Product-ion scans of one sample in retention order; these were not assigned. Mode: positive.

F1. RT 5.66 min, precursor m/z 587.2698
ms2 = [(172.0978,10),(173.0756,82),(174.0857,9),(177.1154,6),(226.9550,6),(279.9106,7),(319.7965,5),(332.2910,6),(360.8923,8),(366.8984,10),(372.0743,7),(373.1808,11),(392.8488,11),(401.9379,13),(423.1831,11),(428.8436,10),(437.1932,100),(438.2011,40),(439.2051,8),(440.4612,7),(440.8706,5),(445.2692,7),(462.3716,7),(464.3465,10),(485.2083,8),(486.1907,5),(489.3599,10),(500.3126,6),(502.2221,9),(504.2064,7),(507.2229,6),(507.5053,7),(543.1765,6),(566.1423,6),(584.1371,24),(585.1367,16)]

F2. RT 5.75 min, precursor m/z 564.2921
ms2 = [(120.0070,12),(137.0973,11),(146.9806,100),(148.1133,14),(158.9652,10),(161.1373,10),(185.1377,10),(197.0629,14),(226.9494,12),(269.2208,10),(282.9097,12),(323.1878,10),(333.1272,9),(336.9230,10),(359.2556,16),(360.2673,16),(381.2435,11),(382.2552,12),(383.2765,10),(407.9308,9),(421.1565,11),(447.1965,9),(459.1895,19),(460.1790,10),(461.2101,14),(461.2656,12),(464.3140,9),(495.2126,10),(503.3239,9),(503.3640,15),(505.2302,40),(506.2375,11),(520.2287,19),(521.2596,11),(549.2346,11),(562.3955,10)]

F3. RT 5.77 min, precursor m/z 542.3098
ms2 = [(125.0089,9),(129.0712,8),(146.9818,8),(177.1554,7),(184.0739,100),(185.0777,10),(201.0257,9),(212.0957,10),(237.0402,10),(253.1876,7),(258.1136,16),(292.9181,11),(296.9169,8),(302.9659,9),(345.9539,8),(358.2700,7),(363.2332,8),(368.4521,7),(372.2553,9),(373.1313,8),(382.1192,10),(386.9781,7),(394.3656,9),(395.4532,12),(395.4825,10),(397.9544,8),(406.6606,10),(424.9747,8),(456.2218,8),(456.8512,10),(468.4347,9),(478.1853,7),(481.2322,8),(484.2494,7),(487.2431,15),(500.8610,7)]

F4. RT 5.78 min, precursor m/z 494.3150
ms2 = [(104.1060,15),(107.9690,10),(128.0828,10),(135.1280,11),(158.9673,7),(183.9881,8),(184.0738,100),(185.0769,11),(195.0393,7),(208.0630,10),(213.1143,8),(219.9465,8),(220.9331,7),(227.0483,10),(239.1591,9),(256.9127,9),(258.1136,7),(268.8741,5),(288.9227,12),(311.2737,7),(313.2713,7),(385.2223,6),(391.2770,9),(391.3439,8),(402.8648,5),(405.3172,10),(428.1892,11),(429.1781,6),(431.2685,10),(435.1773,5),(463.2671,5),(476.3287,7),(476.3616,13),(477.8024,8),(489.2329,6),(492.2971,6)]

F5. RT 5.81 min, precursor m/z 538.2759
ms2 = [(102.0530,15),(104.1067,46),(108.0910,17),(143.0084,15),(146.9841,17),(151.0730,13),(165.1207,13),(181.0786,13),(181.1188,15),(184.0733,100),(220.9569,12),(270.0205,16),(277.1440,13),(277.2964,13),(294.1317,13),(295.1839,13),(311.1891,13),(315.1513,12),(324.8848,13),(349.1370,13),(359.2536,20),(368.8339,13),(377.2018,13),(394.8712,17),(407.1861,15),(425.2041,12),(434.2083,12),(435.1935,21),(447.1863,12),(448.1705,13),(453.1828,16),(479.2168,39),(481.2133,14),(507.3084,13),(524.3030,21),(524.3352,18)]

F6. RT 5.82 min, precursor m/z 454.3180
ms2 = [(104.1077,100),(105.1098,9),(109.1023,13),(121.0990,9),(125.0007,34),(137.1319,8),(149.1331,10),(151.1269,7),(176.0683,9),(184.0739,58),(185.0777,19),(195.0059,7),(199.0369,7),(214.9164,12),(219.2003,7),(238.2433,11),(239.0575,8),(249.0780,9),(271.2649,10),(280.2612,9),(287.0953,9),(311.2617,31),(312.2660,10),(312.2927,8),(313.2734,16),(319.9072,8),(331.2401,8),(344.8738,9),(354.8388,9),(358.1945,10),(371.0313,9),(374.1738,6),(399.2656,10),(410.0830,6),(452.3488,12),(454.3197,6)]

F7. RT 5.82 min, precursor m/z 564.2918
ms2 = [(104.1063,47),(104.1304,6),(119.0860,6),(145.1010,7),(146.9809,29),(158.9639,12),(164.9878,6),(173.0784,8),(192.9464,7),(236.9175,7),(286.0408,8),(311.9164,7),(317.0658,7),(321.2542,6),(345.8946,5),(359.2440,15),(361.2558,5),(371.1732,7),(381.2341,15),(382.2436,6),(383.2598,7),(402.9246,7),(459.1756,15),(459.2278,16),(461.1901,6),(477.1940,23),(478.1998,12),(479.1823,6),(495.1986,14),(497.2273,7),(504.7568,6),(505.2347,100),(505.2991,8),(506.2437,30),(518.2645,6),(562.3610,5)]

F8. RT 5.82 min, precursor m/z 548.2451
ms2 = [(103.0406,16),(107.9690,21),(109.1032,16),(123.1201,21),(143.0799,14),(150.1255,14),(161.1300,14),(176.9922,14),(189.9884,21),(207.9933,15),(239.2391,19),(249.2225,17),(251.2374,19),(276.9321,16),(305.9105,18),(309.2473,16),(314.1418,19),(328.9837,15),(341.2613,16),(352.8659,16),(363.2594,18),(371.1655,14),(375.1022,16),(395.4847,22),(399.0508,15),(443.2117,29),(443.3233,16),(461.2266,100),(462.2352,66),(463.2327,15),(471.2429,15),(483.2993,16),(487.2173,14),(488.2472,17),(489.2973,14),(548.2513,61)]

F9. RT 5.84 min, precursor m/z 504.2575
ms2 = [(125.0154,6),(128.9626,7),(137.0968,7),(146.0000,8),(155.0841,8),(164.0075,8),(168.0850,5),(172.9474,7),(176.9948,7),(184.0748,6),(196.0075,5),(239.2306,7),(249.2129,6),(266.8932,6),(309.1700,5),(309.2486,12),(334.8937,7),(363.2536,27),(364.2728,5),(381.1700,6),(381.2545,16),(382.2627,6),(388.9416,6),(410.7317,7),(432.1761,6),(443.2177,12),(444.2215,10),(445.2226,7),(461.2255,100),(461.2939,6),(462.2324,38),(463.2273,5),(465.0287,6),(486.2654,7),(501.2256,8),(504.2640,6)]

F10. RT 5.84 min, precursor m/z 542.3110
ms2 = [(104.1056,17),(105.1119,6),(125.9361,8),(140.0181,7),(150.9678,8),(163.1064,4),(178.9903,5),(184.0744,100),(184.0999,8),(185.0737,4),(186.0806,6),(200.9450,7),(205.9924,6),(214.9221,7),(258.1099,6),(272.0912,6),(278.8927,5),(286.1213,5),(288.9290,5),(293.9302,5),(350.2162,4),(366.9404,5),(388.2510,6),(393.2552,5),(403.8195,5),(435.1850,4),(443.2265,5),(472.2279,5),(483.2026,7),(484.1743,11),(485.1513,4),(487.2688,6),(524.3118,6),(525.2557,5),(539.4352,7),(542.3156,14)]

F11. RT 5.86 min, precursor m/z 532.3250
ms2 = [(104.1066,29),(105.1083,4),(105.9353,2),(119.0837,3),(146.9803,5),(158.9595,3),(162.9489,3),(184.0735,3),(196.1496,3),(220.9242,3),(227.1980,4),(261.9096,3),(276.0449,3),(277.1471,3),(283.8970,3),(333.2712,3),(349.2625,4),(351.2746,2),(368.2950,3),(397.2118,2),(407.1497,3),(427.2501,3),(429.2360,11),(430.2451,3),(431.2290,3),(443.2114,3),(466.1967,3),(472.2365,2),(472.2798,2),(472.9763,3),(473.2628,100),(474.2702,25),(475.2733,4),(477.8800,3),(512.7556,2),(517.2811,4)]

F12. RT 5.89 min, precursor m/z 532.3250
ms2 = [(90.9770,20),(104.1068,71),(105.1053,11),(133.9205,9),(173.0755,16),(188.9091,15),(197.0984,8),(200.9364,17),(262.9196,20),(308.9144,15),(308.9459,13),(334.8316,7),(337.1058,13),(350.2681,8),(418.2720,20),(429.2226,15),(429.2804,13),(431.1669,8),(433.3309,14),(441.2382,11),(444.1359,14),(449.1917,26),(451.1087,11),(460.8278,6),(471.3674,13),(472.5780,9),(473.2618,100),(473.7209,6),(474.2706,66),(475.2425,8),(475.2899,15),(476.9318,14),(477.2839,12),(484.3098,16),(500.2990,12),(513.3278,15)]

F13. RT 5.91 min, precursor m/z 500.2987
ms2 = [(93.0716,10),(98.9823,13),(104.1063,24),(107.9670,8),(123.0121,11),(155.0051,11),(178.0015,9),(184.0746,10),(186.0918,11),(194.9338,11),(237.1077,11),(239.2455,12),(251.1051,12),(262.9225,9),(269.0799,15),(271.0422,11),(283.1369,11),(284.0887,11),(303.2537,8),(313.2728,19),(315.2790,11),(317.2518,12),(330.8855,13),(345.2253,9),(363.2524,9),(381.1552,10),(390.8286,13),(397.2046,13),(403.1886,13),(436.1953,11),(437.2143,10),(441.2349,100),(442.2363,56),(443.2476,9),(446.0012,9),(498.3390,9)]

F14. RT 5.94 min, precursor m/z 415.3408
ms2 = [(98.0854,8),(105.0709,9),(113.0690,12),(114.0582,11),(115.0867,100),(116.0703,27),(116.0907,8),(117.0749,11),(121.1014,9),(125.0958,9),(133.0965,10),(141.0672,16),(142.0511,7),(155.0076,9),(158.0854,6),(158.9599,14),(159.0703,7),(192.9522,10),(203.0981,7),(223.0924,7),(223.8958,9),(232.9279,7),(240.9108,8),(263.1259,8),(265.2577,8),(271.1243,9),(288.0745,10),(292.2919,4),(309.6678,9),(333.3266,8),(350.9287,4),(361.3160,8),(374.1681,8),(380.2999,8),(380.3266,10),(410.1924,4)]

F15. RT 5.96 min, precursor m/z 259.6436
ms2 = [(64.9159,39),(98.9782,36),(104.1065,100),(105.1135,36),(112.9934,31),(119.9279,24),(121.0158,29),(125.0039,31),(131.0036,26),(136.9306,66),(152.0457,38),(154.9429,27),(160.9885,27),(162.9436,67),(174.9344,36),(180.9554,33),(182.9609,28),(184.0703,85),(192.9598,65),(196.1051,46),(208.0054,30),(210.9741,32),(210.9984,43),(214.2196,30),(236.9879,25),(241.0061,32),(242.0918,23),(243.0030,31),(244.0310,23),(246.9904,24),(257.3114,25),(258.0366,23)]

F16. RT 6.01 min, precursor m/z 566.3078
ms2 = [(104.1058,9),(146.9820,100),(147.9796,8),(157.0855,7),(157.1055,9),(158.9744,9),(161.1362,8),(166.0603,8),(171.1121,9),(177.1629,8),(184.0738,29),(197.1178,9),(199.1545,8),(203.1806,15),(221.0216,8),(226.9626,9),(240.0982,9),(243.1299,9),(245.0047,10),(278.1318,10),(289.1453,8),(339.9640,8),(361.2714,14),(362.2826,17),(383.2595,52),(384.2620,8),(385.2661,15),(433.1982,11),(443.2574,8),(465.1742,8),(504.9122,8),(505.2245,8),(507.2444,67),(508.2510,16),(509.2628,15),(564.3484,8)]

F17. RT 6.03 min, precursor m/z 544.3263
ms2 = [(98.0970,6),(98.9841,7),(104.1084,15),(106.0439,6),(107.9668,6),(125.0028,8),(145.1055,8),(163.1521,6),(166.0579,5),(171.1148,7),(173.0180,10),(175.0238,5),(184.0746,100),(185.0762,6),(185.1315,6),(186.0787,6),(200.9505,6),(203.1741,6),(244.9706,6),(259.2366,7),(272.0747,7),(306.9692,6),(312.8693,7),(319.1418,5),(323.1363,5),(337.2724,5),(343.3043,7),(361.2818,13),(362.1372,6),(362.2584,5),(384.8349,5),(480.9912,5),(483.2586,12),(485.2091,9),(487.2681,11),(542.3834,6)]

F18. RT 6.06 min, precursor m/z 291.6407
ms2 = [(91.0550,11),(104.1074,28),(112.0140,11),(112.9908,34),(117.0725,13),(124.9992,22),(129.9976,11),(130.0249,11),(135.9227,10),(136.0109,11),(136.9310,34),(145.0146,11),(153.0241,11),(158.0353,12),(162.9429,21),(166.0639,17),(175.1136,13),(180.9567,11),(181.0260,19),(184.0725,100),(192.9582,22),(207.0537,12),(210.9652,20),(216.0968,10),(226.0226,11),(236.9767,12),(237.0799,13),(240.0971,17),(254.9940,14),(262.1096,12),(269.1384,20),(274.1669,10),(283.1400,12)]

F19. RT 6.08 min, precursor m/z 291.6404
ms2 = [(104.1075,35),(105.0687,17),(107.0942,21),(112.0164,19),(112.9915,32),(118.9191,22),(119.0190,17),(124.9996,19),(133.1033,20),(136.9332,29),(158.0406,29),(161.0673,17),(169.0598,17),(169.1168,20),(180.9607,28),(181.0248,16),(181.0524,20),(182.9803,20),(183.0261,17),(184.0372,18),(184.0737,100),(186.9483,18),(192.9569,32),(204.9690,16),(214.9229,18),(219.0388,15),(240.0964,16),(241.0934,15),(253.1077,19)]

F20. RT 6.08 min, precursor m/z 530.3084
ms2 = [(104.1077,20),(107.0819,8),(122.0386,9),(135.1168,8),(146.9811,27),(147.9876,7),(168.0798,100),(169.0754,9),(184.0723,9),(195.0870,7),(198.9739,12),(201.1602,9),(215.0454,12),(216.9834,8),(233.2321,8),(236.9270,8),(242.1143,10),(249.1792,11),(292.9358,10),(308.9123,10),(313.2650,11),(325.2779,18),(326.2804,13),(378.2667,11),(420.2217,8),(422.0759,8),(427.1982,11),(433.2168,13),(437.2120,17),(445.2374,14),(446.1827,14),(454.1932,9),(471.2461,15),(473.2466,15),(507.2383,8),(528.3491,18)]

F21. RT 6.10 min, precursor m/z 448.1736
ms2 = [(129.0693,36),(164.9806,37),(194.0461,33),(202.9850,36),(204.9776,62),(205.0061,32),(214.9142,30),(217.9851,36),(218.9850,30),(223.0096,36),(237.0022,51),(238.0930,37),(248.1656,32),(255.0061,36),(256.9708,29),(260.0234,33),(260.0940,33),(268.1052,34),(272.0193,40),(278.0403,34),(293.0619,39),(300.0604,34),(311.1720,34),(312.0628,31),(322.0761,31),(326.0529,40),(340.0831,58),(342.0679,44),(352.0880,31),(355.0161,32),(378.1081,30),(396.1115,40),(413.2298,32),(430.1760,100),(431.1712,45),(446.1708,30)]

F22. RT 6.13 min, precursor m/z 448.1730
ms2 = [(104.1082,30),(125.0936,30),(144.0029,32),(158.0354,43),(166.1276,32),(175.9497,34),(204.9716,50),(217.9702,29),(222.9804,39),(225.1214,32),(238.0558,37),(249.1224,35),(249.9870,39),(251.0359,34),(262.0714,31),(272.0361,30),(276.0324,39),(288.9264,32),(290.0506,31),(291.0378,37),(296.0365,30),(300.0530,30),(300.0841,38),(312.0716,28),(323.1623,34),(334.0901,36),(340.0900,34),(361.2677,40),(367.2387,31),(384.1064,30),(388.3305,30),(392.1086,30),(401.1773,32),(402.1448,41),(430.1738,100),(430.7964,31)]

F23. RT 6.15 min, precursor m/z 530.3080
ms2 = [(104.1070,64),(105.1034,3),(107.9670,3),(121.0991,3),(135.1193,4),(141.0163,4),(146.9814,25),(147.9897,3),(150.0719,3),(191.1868,4),(196.0161,5),(203.0100,4),(221.1583,3),(259.9522,3),(267.1570,4),(286.9100,3),(312.1486,5),(325.2777,7),(326.2804,6),(337.7484,4),(357.1483,3),(394.0218,5),(427.2232,6),(437.2145,3),(445.1818,3),(469.2710,13),(470.2658,3),(471.0055,4),(471.2485,100),(472.2544,19),(473.2522,6),(475.2833,15),(489.2682,4),(491.3262,4),(516.2007,3),(527.2607,3)]

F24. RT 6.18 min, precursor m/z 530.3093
ms2 = [(98.9853,13),(104.1066,37),(109.0699,15),(136.9316,11),(140.1408,18),(146.9863,13),(147.9848,12),(155.0446,13),(168.0748,12),(173.0366,13),(184.0721,12),(198.9766,32),(216.9893,12),(228.0420,13),(233.0918,11),(249.1880,11),(251.2312,11),(262.1387,14),(265.1699,12),(289.1551,23),(291.0137,16),(313.2814,12),(325.2801,12),(340.0859,11),(348.2900,12),(437.2036,100),(438.2113,23),(439.2190,12),(443.2019,24),(469.2644,29),(470.2801,19),(471.2530,38),(474.1984,12),(475.2666,15),(508.1160,14),(528.3214,11)]

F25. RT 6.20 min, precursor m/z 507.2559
ms2 = [(104.1051,29),(105.1074,6),(123.1205,9),(125.0010,8),(169.9380,8),(176.9924,30),(184.0736,100),(185.0724,8),(186.0755,9),(187.1440,7),(195.0026,47),(196.0135,7),(199.0428,7),(220.9333,8),(231.1786,7),(236.0273,7),(239.1624,6),(258.1170,8),(268.0558,6),(270.0374,11),(279.0861,9),(289.1514,11),(313.2762,36),(314.2854,19),(351.1263,7),(353.2614,8),(375.1836,7),(388.2049,7),(396.2534,7),(415.2154,12),(444.2546,8),(457.2643,7),(489.2554,11),(490.2702,8),(490.3345,7),(491.3363,7)]

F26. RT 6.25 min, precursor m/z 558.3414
ms2 = [(104.1083,13),(115.0293,10),(115.0592,12),(184.0739,100),(185.0780,11),(195.0059,8),(196.0746,8),(201.0891,12),(217.1982,7),(226.9463,8),(233.1130,11),(237.0003,10),(283.1166,7),(285.0117,8),(288.9158,8),(289.1425,8),(293.1701,9),(294.9379,10),(304.9193,9),(307.1475,10),(308.9009,10),(324.8850,11),(333.3225,11),(343.1057,9),(357.1407,12),(387.8045,8),(432.9754,7),(481.3237,7),(482.0488,9),(488.3572,8),(501.2917,12),(514.1948,9),(515.3598,9),(517.2637,9),(525.3018,8),(538.3223,8)]

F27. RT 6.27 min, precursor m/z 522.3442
ms2 = [(104.1074,15),(122.0629,12),(125.0004,19),(137.0579,14),(137.0975,16),(137.1371,13),(149.0210,14),(176.9918,14),(184.0742,100),(185.0750,11),(186.0760,23),(188.0659,10),(236.1502,9),(237.0226,14),(250.9041,10),(252.0782,12),(258.1161,13),(263.2428,12),(267.0409,14),(278.9505,10),(322.2836,14),(328.3178,15),(339.2838,13),(351.1310,10),(364.4265,16),(368.8929,17),(408.2328,12),(429.1961,10),(448.1150,18),(465.2714,13),(469.2551,11),(469.2982,14),(470.2731,12),(485.2502,16),(504.3564,14),(520.4799,11)]

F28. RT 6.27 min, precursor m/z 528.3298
ms2 = [(104.1076,27),(105.1101,3),(123.1191,3),(125.0027,3),(139.1113,3),(146.9790,5),(176.9971,4),(184.0784,4),(185.0729,3),(240.9979,3),(289.1504,4),(313.3675,4),(315.2093,3),(340.2890,2),(348.8635,4),(351.1198,3),(380.2127,4),(394.0587,3),(425.2433,4),(439.2070,3),(449.1984,4),(462.3439,2),(467.6785,3),(469.2697,100),(470.1479,4),(470.2740,31),(471.2682,5),(472.2605,3),(473.2558,2),(478.3001,3),(483.2050,2),(485.3357,3),(487.1811,3),(508.3825,3),(526.3693,3),(528.3365,5)]

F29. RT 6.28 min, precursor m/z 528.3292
ms2 = [(104.1070,49),(106.1100,5),(111.1147,5),(124.9987,5),(138.0662,5),(140.1436,8),(146.9792,11),(162.9496,5),(166.0612,6),(168.0806,5),(173.1262,6),(184.0751,5),(197.1245,5),(200.9515,5),(211.1149,5),(220.9370,5),(221.0731,5),(223.0054,8),(238.9722,5),(240.9947,5),(243.0058,6),(283.1342,7),(291.0078,4),(324.8430,6),(394.2205,5),(412.0010,5),(425.2633,5),(426.2433,4),(453.3202,5),(469.2696,100),(469.3429,5),(470.2737,16),(471.2786,8),(471.7025,4),(526.3885,7),(528.3362,11)]

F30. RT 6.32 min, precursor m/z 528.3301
ms2 = [(104.1080,100),(106.0564,22),(125.0044,17),(184.0718,24),(222.9962,62),(223.9990,20),(227.0092,20),(237.0445,19),(241.0002,24),(243.0024,78),(246.0462,34),(261.0110,30),(264.0566,25),(270.0313,26),(284.0610,27),(285.0957,17),(289.1865,17),(301.0690,21),(302.0786,35),(321.2755,17),(338.1031,19),(346.6575,17),(355.2100,21),(435.2291,21),(445.2426,18),(445.2784,29),(460.2049,18),(467.2531,22),(469.2673,73),(470.2765,24),(482.3678,17),(485.2482,18),(495.2834,26),(526.3241,36),(526.3989,21),(528.3357,27)]

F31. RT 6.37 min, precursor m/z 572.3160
ms2 = [(104.1068,28),(105.1083,4),(115.0741,3),(166.9440,4),(173.0207,4),(184.0807,8),(185.0828,3),(248.1364,4),(282.8987,3),(288.0401,3),(349.2968,3),(366.1136,3),(386.7310,3),(401.2481,5),(420.4038,3),(420.6935,3),(423.2193,7),(424.2542,5),(439.5262,3),(445.2709,100),(445.7399,4),(446.2708,17),(447.2773,9),(453.1911,4),(465.2198,3),(467.2610,4),(469.2701,3),(471.2295,3),(485.2067,3),(504.3429,44),(505.3475,19),(506.3443,6),(529.2224,4),(540.3278,3),(542.2447,5),(563.1791,3)]

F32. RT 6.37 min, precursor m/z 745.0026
ms2 = [(104.1039,21),(216.9166,11),(226.9971,11),(243.9487,8),(294.9342,8),(344.9104,8),(362.9142,10),(401.9380,9),(407.2141,11),(424.8881,12),(445.2672,20),(473.8772,9),(482.3576,12),(494.3565,9),(496.3630,8),(501.3594,8),(503.9786,9),(504.3420,100),(505.3434,49),(506.3358,9),(507.1020,9),(508.3846,12),(522.8229,8),(563.9473,10),(567.3127,8),(588.2750,12),(607.0944,10),(690.4922,9),(698.2592,9),(701.3970,8),(736.9022,8),(742.0273,8),(742.2550,7),(742.5033,9),(742.5339,12),(743.0252,13)]

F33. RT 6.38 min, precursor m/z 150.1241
ms2 = [(91.0542,3),(93.0656,3),(94.0648,2),(104.0104,2),(106.0644,8),(107.0690,3),(109.0884,3),(118.0660,6),(119.0685,3),(120.0795,22),(121.0857,6),(132.0834,3),(134.0956,40),(135.1039,100),(136.1067,13),(136.8777,2),(136.9243,2),(137.1340,2),(150.1266,13)]

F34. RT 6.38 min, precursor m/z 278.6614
ms2 = [(104.1078,58),(112.9907,100),(118.9206,20),(136.9286,25),(147.0128,19),(148.0039,22),(148.1177,25),(149.0201,20),(158.0398,44),(162.9457,30),(163.0199,19),(165.0156,20),(172.9537,18),(173.7910,25),(181.9641,26),(184.0718,69),(185.0718,18),(192.9554,75),(207.0533,18),(208.0051,18),(208.0367,18),(210.9683,22),(222.0139,28),(222.9936,18),(226.0130,19),(230.9631,19),(231.1173,25),(233.0699,20),(234.0219,23),(236.9816,67),(240.0247,31),(240.1969,26),(254.9893,28),(270.0388,20),(275.1295,19),(276.0381,18)]

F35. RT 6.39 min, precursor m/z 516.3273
ms2 = [(90.9713,7),(104.1074,42),(104.1298,9),(105.1114,10),(106.1095,7),(116.1096,10),(122.9698,7),(124.9997,9),(181.0248,9),(184.0697,10),(188.9529,7),(192.9571,10),(195.0917,7),(206.9244,9),(233.0912,9),(248.9362,10),(304.1927,11),(307.1992,7),(330.1176,9),(339.3001,7),(389.1924,10),(413.2642,7),(417.7673,8),(430.2477,12),(432.2543,7),(434.1805,9),(445.2558,7),(446.2654,9),(452.0305,9),(457.0033,10),(457.2677,100),(458.2720,41),(459.2687,9),(473.3006,11),(501.2831,9),(504.3445,9)]

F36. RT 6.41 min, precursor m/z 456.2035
ms2 = [(163.1500,20),(166.9674,20),(189.0191,29),(196.9704,18),(221.0193,17),(224.0000,23),(226.9376,14),(246.8657,16),(251.9448,20),(266.2407,15),(308.0973,23),(311.2668,15),(321.1796,21),(324.8889,16),(358.1024,46),(358.1610,26),(367.2958,17),(376.0282,22),(379.1491,16),(400.1453,18),(402.1703,27),(408.0909,30),(410.1600,27),(412.2182,18),(414.2573,15),(415.2016,16),(430.2015,14),(432.2142,15),(437.2061,22),(438.2144,22),(450.1762,25),(450.2100,16),(450.2396,19),(453.1920,26),(453.8193,15),(454.1894,100)]

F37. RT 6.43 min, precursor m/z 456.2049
ms2 = [(119.0861,45),(121.1014,44),(124.9378,64),(126.9412,42),(188.9179,49),(194.2149,63),(196.9677,66),(216.9962,44),(221.0845,56),(223.9911,68),(228.0633,67),(232.9310,56),(236.9209,42),(248.9842,51),(254.0405,43),(267.0500,45),(274.9126,54),(298.7754,41),(307.0677,79),(358.1151,100),(371.1737,49),(372.1713,52),(382.1974,45),(391.0963,43),(392.2622,47),(408.3524,46),(413.2633,52),(414.2655,45),(416.2162,44),(418.2163,49),(437.1979,39),(446.2704,41),(450.2151,44),(453.1850,88),(454.0654,63),(454.1950,94)]

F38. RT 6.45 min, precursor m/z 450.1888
ms2 = [(123.1155,32),(125.0197,58),(130.0133,36),(159.0297,34),(163.9665,34),(172.0350,32),(188.0675,30),(218.9966,68),(220.0050,40),(226.9579,30),(235.9867,31),(241.9986,38),(260.0195,33),(264.0265,34),(272.0334,31),(285.0313,30),(290.0310,34),(311.0447,32),(312.0705,33),(313.1786,37),(318.0582,31),(330.0726,42),(331.1976,50),(332.2094,39),(345.2021,33),(352.0937,82),(353.7324,36),(395.7690,32),(405.1841,31),(413.6972,39),(422.1502,33),(432.1869,100),(433.1963,59),(434.1930,32),(447.3039,30),(448.1755,34)]

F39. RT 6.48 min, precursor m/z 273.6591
ms2 = [(104.1056,100),(105.1113,40),(112.9922,96),(118.9185,35),(121.0221,40),(125.0014,35),(136.9312,45),(138.9649,27),(139.0329,27),(139.9143,35),(149.0132,32),(150.0471,42),(153.0212,31),(154.9377,28),(159.1978,28),(162.9477,44),(163.9741,36),(180.9587,65),(184.0714,41),(185.0785,35),(192.9570,71),(193.9718,34),(198.9691,32),(204.9274,32),(206.9759,29),(208.0043,93),(210.9702,36),(214.9161,34),(220.1732,26),(221.1577,39),(222.0198,38),(226.0130,34),(228.9831,28),(236.9928,38),(240.0334,38),(246.1649,34)]

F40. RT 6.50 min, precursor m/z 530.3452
ms2 = [(98.0953,8),(104.1073,65),(128.9516,6),(146.9814,17),(184.0720,6),(197.0263,8),(243.9538,10),(256.9066,7),(258.1077,7),(279.0761,7),(328.9048,6),(348.9295,6),(357.1524,7),(365.3075,6),(420.2192,11),(420.2945,7),(431.2095,9),(432.1564,6),(435.2234,6),(450.2101,7),(453.4549,6),(455.3343,8),(469.2767,11),(470.1856,5),(470.2747,10),(471.2859,100),(471.3555,7),(472.2877,29),(472.5405,6),(473.2724,38),(474.2659,9),(492.3506,7),(499.8198,7),(504.7485,6),(511.2842,6),(526.1604,6)]

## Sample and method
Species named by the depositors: Scleractinia
MS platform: maXis
Study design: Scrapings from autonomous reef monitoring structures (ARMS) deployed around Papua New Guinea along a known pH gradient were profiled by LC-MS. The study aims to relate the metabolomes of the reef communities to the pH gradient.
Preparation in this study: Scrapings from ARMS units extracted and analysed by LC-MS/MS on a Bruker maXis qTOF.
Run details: setting: coral reef with pH gradient, Papua New Guinea; material: ARMS unit scrapings; method: maXis qTOF LC-MS
Project: Papua New Guinea pH gradient ARMS
Keywords: marine, coral, ARMS
Repository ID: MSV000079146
